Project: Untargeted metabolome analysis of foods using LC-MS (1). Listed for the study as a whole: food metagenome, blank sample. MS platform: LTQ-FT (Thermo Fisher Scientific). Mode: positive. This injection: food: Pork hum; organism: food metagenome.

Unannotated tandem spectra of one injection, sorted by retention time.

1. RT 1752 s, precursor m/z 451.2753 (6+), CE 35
BIG PEAKS [over 25%] | 507.4308	464.6359
MID-SIZE PEAKS [5 to 25%] | 1999.6915	1997.2069	1988.7919	1980.3549	1975.7721	1971.9578	1964.5002	1962.9349	1933.9071	1926.8761	1874.5441	587.5129	583.5551	582.8356	580.4853	578.4244	577.3936	562.1578	553.1703	548.0601	537.8769	535.0260	530.8091	508.1344	504.1905	491.4124	484.3528	470.1860	467.1164	466.4770	460.8178	444.1791	442.5903	357.2334

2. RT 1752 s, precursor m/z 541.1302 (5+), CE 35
BIG PEAKS [over 25%] | 1966.1146	1954.0028	654.7905	635.0233	633.9603
MID-SIZE PEAKS [5 to 25%] | 1993.2760	1986.6188	1985.0657	1972.1256	1960.3958	1958.4020	1955.2574	1949.0668	1879.8954	799.5166	782.7693	762.2324	687.7877	640.1804	635.8406	632.6229	611.7296	600.6630	583.0759	578.1090	577.3491	571.4289	531.9886	517.7333	516.9981	515.3995	511.1725	507.2191	501.6906	491.4099	414.3073

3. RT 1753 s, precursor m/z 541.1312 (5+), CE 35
BIG PEAKS [over 25%] | 1985.4586	1939.0227	654.8911	634.0154
MID-SIZE PEAKS [5 to 25%] | 1994.8196	1987.9813	1969.9055	1967.8148	1958.2810	1956.8861	1880.1249	762.6323	753.6237	658.8797	634.9995	611.9956	577.7477	517.9800	517.2845	511.2800	501.5328	491.0543
SMALL PEAKS [up to 5%] | 1934.6481	1900.0150	804.5009	799.8015	775.3828	725.9033	688.7226	578.6166	571.5462	529.2812	516.4370	476.9827	414.5061	362.5630

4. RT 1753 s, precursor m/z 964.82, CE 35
BIG PEAKS [over 25%] | 865.9023	801.0024	754.0608	673.7894
MID-SIZE PEAKS [5 to 25%] | 946.9009	849.8676	761.9003

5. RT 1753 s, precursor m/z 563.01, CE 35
BIG PEAKS [over 25%] | 554.2905	553.5206	550.3712	549.2741	540.6356	530.6606	522.5025	502.4474	501.2828	427.8132	363.7183
MID-SIZE PEAKS [5 to 25%] | 551.8840	546.8228	545.8763	544.5734	543.3784	539.5027	536.3595	535.1373	527.0484	526.1428	523.9963	520.3040	517.3594	514.7599	508.5689	494.9510	484.7792	466.8448	415.2813	376.2665	372.4360	355.8097	355.1177	338.2282	308.3135

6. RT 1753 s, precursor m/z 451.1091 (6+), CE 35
BIG PEAKS [over 25%] | 1970.1414	1964.5359	507.5713
MID-SIZE PEAKS [5 to 25%] | 1998.0660	1993.5555	1989.5955	1988.5231	1973.2015	1963.2689	1923.0927	1755.0187	587.4968	583.0872	580.3724	562.1847	559.2711	558.3610	554.7665	548.0518	537.8156	536.5566	527.2833	519.8027	503.8189	485.6749	480.6418	470.1149	466.6594	464.6615	444.1511	442.4750	438.8968	357.3055
SMALL PEAKS [up to 5%] | 1982.8605	576.2402	516.3660

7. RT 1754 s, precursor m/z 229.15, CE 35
BIG PEAKS [over 25%] | 115.9161
MID-SIZE PEAKS [5 to 25%] | 211.1541	85.9269
SMALL PEAKS [up to 5%] | 69.9345

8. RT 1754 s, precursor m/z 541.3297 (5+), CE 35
BIG PEAKS [over 25%] | 655.1284	634.5817	633.9011	611.9637	577.6384	517.0812
MID-SIZE PEAKS [5 to 25%] | 1997.2098	1996.3190	1985.5800	1975.6676	1973.9664	1963.3308	1958.2820	1945.5281	1939.6234	1926.2145	783.1136	687.8735	658.5799	654.4280	639.9304	635.5033	629.4706	607.3844	578.5541	571.4590	518.9582	517.9062	515.8596	511.3426	502.3846	501.6457	491.3808	484.3408	476.9960	371.4667

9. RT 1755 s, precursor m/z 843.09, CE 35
BIG PEAKS [over 25%] | 834.3846	825.3125	823.6320	822.9410	802.8227	800.8781	784.5250	775.7164	750.0620	734.5832	729.9721	727.4892	706.0888	699.0367	655.3181	618.7215	610.2544	557.4919	455.1808
MID-SIZE PEAKS [5 to 25%] | 807.4553	797.2613	785.5103	781.3846	762.5660	743.2829	712.3336	696.5173	678.0909	659.3731	616.3174	574.3168	498.1671	332.0057
SMALL PEAKS [up to 5%] | 827.5960

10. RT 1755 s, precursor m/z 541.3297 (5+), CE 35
BIG PEAKS [over 25%] | 1999.0865	1946.9540	1921.1906	654.8044	634.0617	577.6455	517.3010
MID-SIZE PEAKS [5 to 25%] | 1978.2618	1942.5535	1926.3727	1875.1077	1830.0135	782.8954	753.6163	725.4525	687.8791	640.0649	636.0722	635.1964	629.4382	611.8565	586.7409	582.9421	580.4969	578.8088	571.5515	532.0364	527.4072	524.0425	512.2145	511.0997	507.4492	501.6381	491.4975	385.5333	371.5688

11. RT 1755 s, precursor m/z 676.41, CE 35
BIG PEAKS [over 25%] | 668.1959	663.7036	662.2162	655.0682	647.6716	643.9100	635.3800	634.0608	631.5241	628.4474	612.4542	590.8325	583.6626	579.5621	575.7148	454.4510	386.6736	203.0361
MID-SIZE PEAKS [5 to 25%] | 667.4001	665.5120	655.8182	640.3528	636.3286	618.6496	580.1944	555.4153	554.6767	551.1788	548.4221	540.2883	517.5009	484.9315	463.2247	458.3889	389.0818	344.3126

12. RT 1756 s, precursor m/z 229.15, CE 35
BIG PEAKS [over 25%] | 116.0070
SMALL PEAKS [up to 5%] | 211.2191	206.0728	183.1536	150.0949	85.9540

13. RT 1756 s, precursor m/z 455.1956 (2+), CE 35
BIG PEAKS [over 25%] | 446.3274	437.1141	403.3568	402.6854	388.7352
MID-SIZE PEAKS [5 to 25%] | 804.5413	705.4512	620.9143	609.3766	575.9107	552.0493	551.3415	549.9159	535.9966	532.2698	525.1036	512.4073	511.4265	508.8300	505.6726	495.8702	485.3139	467.1727	463.2087	447.4032	440.5486	437.9879	428.0617	412.8029	406.6141	398.3756	397.7553	389.3985	370.5583	353.2499	284.3381

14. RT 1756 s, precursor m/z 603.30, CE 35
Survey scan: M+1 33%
BIG PEAKS [over 25%] | 590.8985	586.3388	585.4274	568.3631	567.1978	562.7811	549.6938	529.2025	504.1227	470.8999	438.2860
MID-SIZE PEAKS [5 to 25%] | 584.5981	576.5285	572.4223	558.2661	553.5096	500.2911	456.3449	415.1320	410.2891	405.1396	375.2711	371.2842	358.0644	331.1134	315.8760	293.1283	262.2800	244.9533	183.2355
SMALL PEAKS [up to 5%] | 528.0670	228.0895

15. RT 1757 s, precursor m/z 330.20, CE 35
BIG PEAKS [over 25%] | 312.2119	217.1328	211.0478
MID-SIZE PEAKS [5 to 25%] | 243.1686	183.1358
SMALL PEAKS [up to 5%] | 321.3245	318.0043	199.0785

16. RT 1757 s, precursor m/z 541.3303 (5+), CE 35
BIG PEAKS [over 25%] | 1983.4612	1972.6410	1971.5354	1945.8665	1921.9225	1910.7645	1894.4783	1875.2826	687.7892	655.1675	654.4228	635.5068	634.7110	633.9711	577.6512	517.1242	491.4411
MID-SIZE PEAKS [5 to 25%] | 1997.4050	1993.7781	1985.3127	1980.5504	1963.8676	1953.9963	1942.2621	1896.7911	1850.6815	696.0447	658.9850	626.8708	607.6251	604.5115	532.3464	531.0206	517.8456	511.5312	483.9811

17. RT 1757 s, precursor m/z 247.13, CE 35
BIG PEAKS [over 25%] | 228.9650	210.7980
MID-SIZE PEAKS [5 to 25%] | 201.1677
SMALL PEAKS [up to 5%] | 236.0202	229.9454	212.1003	182.9523	132.0855

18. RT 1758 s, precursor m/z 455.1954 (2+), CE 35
BIG PEAKS [over 25%] | 446.6328	403.3835	402.7085	398.0428	388.9121
MID-SIZE PEAKS [5 to 25%] | 706.2830	705.4818	608.3827	549.7410	547.9346	508.2179	472.1758	438.4248	437.4688	405.2943	394.0669	379.5236	353.3093	345.9773
SMALL PEAKS [up to 5%] | 807.8108	776.2999	609.4203	570.9727	565.3696	554.3095	542.1520	524.5152	428.8973	419.1976	415.9412	410.7793	406.4383	391.4032	361.6443	289.1545	211.0341

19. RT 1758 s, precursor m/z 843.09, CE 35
BIG PEAKS [over 25%] | 825.8375	819.3113	804.4924	774.9697	762.5715	745.4963	710.0634	680.9651	678.0280	672.0195	649.4032	557.3193	532.6578	525.2729
MID-SIZE PEAKS [5 to 25%] | 776.9135	670.7877	528.4428

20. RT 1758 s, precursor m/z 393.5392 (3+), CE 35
BIG PEAKS [over 25%] | 507.4822	381.8322
MID-SIZE PEAKS [5 to 25%] | 572.3324	402.3733	376.1431	372.5486
SMALL PEAKS [up to 5%] | 498.7492	475.7178	435.2985	402.9955	384.8341	383.9159	379.5508	375.0854	357.9593

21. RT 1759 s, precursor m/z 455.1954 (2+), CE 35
BIG PEAKS [over 25%] | 446.5634	403.4035	402.7559	397.8921	388.9010
MID-SIZE PEAKS [5 to 25%] | 804.6042	705.3081	608.3364	472.3745	447.2667	437.3658	412.7124	353.3071
SMALL PEAKS [up to 5%] | 805.8220	778.2194	707.4722	706.3658	634.5856	609.2969	576.3237	567.4406	558.4738	546.5294	532.5165	497.3919	447.9845	439.3478	438.0568	411.7632	407.5444	398.8623	385.3390	379.9251	326.9170	284.1818	275.0849

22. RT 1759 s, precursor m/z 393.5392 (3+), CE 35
BIG PEAKS [over 25%] | 382.1073
MID-SIZE PEAKS [5 to 25%] | 507.5729	402.4673	381.4492	376.0591	372.5988
SMALL PEAKS [up to 5%] | 600.9973	572.9052	572.3007	508.4635	499.0230	467.3718	458.6513	450.6020	384.6851	358.0695

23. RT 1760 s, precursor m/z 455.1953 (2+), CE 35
BIG PEAKS [over 25%] | 446.4860	402.8654	388.9108
MID-SIZE PEAKS [5 to 25%] | 705.3141	608.3408	437.8072	437.1382	397.7905	353.4336
SMALL PEAKS [up to 5%] | 804.5034	706.4857	512.4907	508.5292	502.9124	472.1953	447.3449	412.9392	412.2841	398.4091	379.9211	308.2471

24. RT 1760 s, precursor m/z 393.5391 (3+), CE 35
BIG PEAKS [over 25%] | 381.8102
MID-SIZE PEAKS [5 to 25%] | 572.2610	507.3632	402.3750	384.9166	376.0791	372.4913
SMALL PEAKS [up to 5%] | 601.5203	508.0740	498.8389	475.8664	467.4285	450.3786	383.9634	382.9557	379.6060	375.3233	358.0414

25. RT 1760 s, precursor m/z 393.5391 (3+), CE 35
BIG PEAKS [over 25%] | 381.9583
MID-SIZE PEAKS [5 to 25%] | 507.5317	402.4397	375.9388	372.4697
SMALL PEAKS [up to 5%] | 572.4491	499.0388	385.4866	384.7914	384.1890	381.2894	357.8746

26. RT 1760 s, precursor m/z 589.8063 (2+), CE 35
BIG PEAKS [over 25%] | 707.1406	581.0495
MID-SIZE PEAKS [5 to 25%] | 899.7099	803.6641	708.1263	701.2079	668.9556	635.4211	579.7391	575.9341	572.3544	567.2575	564.7862	545.6736	539.4630	531.9771	530.9838	525.5020	475.9909
SMALL PEAKS [up to 5%] | 950.6492	802.9128	799.5522	702.1330	690.5538	683.5654	677.1144	644.7685	578.6025	573.6506	563.5483	555.9099	516.4478	507.5453	467.0645	441.4809	403.0010

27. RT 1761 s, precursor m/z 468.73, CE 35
BIG PEAKS [over 25%] | 460.1361	450.9286
MID-SIZE PEAKS [5 to 25%] | 451.5407	449.4050	443.7044	431.2571	403.8125	233.1320	212.2482
SMALL PEAKS [up to 5%] | 461.4461	446.6716	441.7871	424.2008	411.0861	403.1122	362.3868	359.2434	336.2112	333.8273	268.2446	263.2260	259.2163	253.1614	241.1889	230.1436	169.1598

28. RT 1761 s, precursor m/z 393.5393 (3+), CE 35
BIG PEAKS [over 25%] | 381.7959
MID-SIZE PEAKS [5 to 25%] | 572.3577	507.4921	402.1962	384.9402	383.7855	382.5888	375.7863	372.3974	358.1380
SMALL PEAKS [up to 5%] | 601.4188	600.3434	514.7742	498.8437	475.8352	467.2511	379.2405	357.0971	336.1743

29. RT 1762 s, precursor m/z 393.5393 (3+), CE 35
BIG PEAKS [over 25%] | 381.9264
MID-SIZE PEAKS [5 to 25%] | 507.5373	402.3717	375.8439	372.7589	358.0539
SMALL PEAKS [up to 5%] | 601.3904	572.5869	499.0995	385.0162	383.7852	381.3033	376.4785

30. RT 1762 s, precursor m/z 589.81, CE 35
BIG PEAKS [over 25%] | 581.0233
MID-SIZE PEAKS [5 to 25%] | 582.2178	579.4738	572.2617	571.2441	565.5989	526.7455	525.8452	522.5353	516.2734	507.8553	499.1259	475.8432	467.4571
SMALL PEAKS [up to 5%] | 580.1373	578.0421	575.7751	573.1636	569.4909	564.5753	562.5971	561.1235	551.8987	544.8984	530.3578	497.7971	495.8405	458.4543	431.7912	395.0112	393.9449	262.9702	261.9034	251.9476

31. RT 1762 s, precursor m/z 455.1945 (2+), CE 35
BIG PEAKS [over 25%] | 402.8798	388.9032
MID-SIZE PEAKS [5 to 25%] | 804.3616	705.3547	608.3416	446.9439	446.2731	437.4517	403.8731	397.7766
SMALL PEAKS [up to 5%] | 706.3122	438.3601	398.5624	394.0257	353.3458	345.1866

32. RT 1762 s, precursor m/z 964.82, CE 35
BIG PEAKS [over 25%] | 946.5081	930.7300	867.1060	859.0911
MID-SIZE PEAKS [5 to 25%] | 947.4554	915.2493	892.1205	859.6922	856.7229	842.1066	841.1439	789.9870	767.5743	628.1683	378.2517
SMALL PEAKS [up to 5%] | 614.2772

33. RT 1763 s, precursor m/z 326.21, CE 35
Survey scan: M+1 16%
BIG PEAKS [over 25%] | 213.1409	210.9904
MID-SIZE PEAKS [5 to 25%] | 183.0062
SMALL PEAKS [up to 5%] | 269.1646

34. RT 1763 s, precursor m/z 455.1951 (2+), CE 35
BIG PEAKS [over 25%] | 446.4708	402.9458	388.8964
MID-SIZE PEAKS [5 to 25%] | 705.3127	608.3631	447.3830	437.5879	397.7768	394.0546	353.4846
SMALL PEAKS [up to 5%] | 805.4548	804.3901	706.4197	609.3067	576.3361	503.2637	439.5582	438.4891	404.0162	398.4243	389.8496	304.7796

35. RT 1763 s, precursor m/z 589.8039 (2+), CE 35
BIG PEAKS [over 25%] | 707.0224	701.0889	581.0664	475.8196
MID-SIZE PEAKS [5 to 25%] | 901.4915	899.5581	803.3243	791.8066	775.5322	736.8599	720.1871	708.7235	698.1806	685.7641	682.1660	673.9543	670.7688	669.4902	649.0380	647.2747	619.4850	581.9684	580.3291	575.9885	572.9648	572.3303	564.6902	539.4045	525.7943	516.3815	507.9479	506.6738	458.5068	394.2007	344.4208	245.0636

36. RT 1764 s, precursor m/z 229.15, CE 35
BIG PEAKS [over 25%] | 115.9015
MID-SIZE PEAKS [5 to 25%] | 211.1418
SMALL PEAKS [up to 5%] | 201.0454	183.2321	129.8510	85.8880

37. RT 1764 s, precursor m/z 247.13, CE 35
BIG PEAKS [over 25%] | 229.0209	201.0358
MID-SIZE PEAKS [5 to 25%] | 212.0381	210.8416	182.9973
SMALL PEAKS [up to 5%] | 230.1155	187.1466	132.0415

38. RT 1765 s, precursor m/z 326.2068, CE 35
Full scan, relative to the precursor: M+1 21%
BIG PEAKS [over 25%] | 213.1547	210.9850
MID-SIZE PEAKS [5 to 25%] | 183.0947

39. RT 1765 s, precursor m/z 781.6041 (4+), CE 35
BIG PEAKS [over 25%] | 1997.1278	1996.3259	1990.1331	1983.3353	1976.7909	1972.0072	1942.0916
MID-SIZE PEAKS [5 to 25%] | 1990.7484	1988.5330	1984.3715	1982.5814	1967.0168	1965.2498	1960.2670	1953.9456	1949.8796	1933.7206	1932.7963	1923.3763	1906.5984	1904.8126	1147.9003	1061.7743	912.2503	888.7634	789.4121	764.6257	761.7080	759.4286	758.5765
SMALL PEAKS [up to 5%] | 1999.1405	1930.6798	790.5163	768.2033	415.4899	379.9605

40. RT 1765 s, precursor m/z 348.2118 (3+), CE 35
BIG PEAKS [over 25%] | 436.9891
MID-SIZE PEAKS [5 to 25%] | 486.5982	428.0473	170.9922
SMALL PEAKS [up to 5%] | 440.3747	417.3174	330.3124	217.0544	142.9783
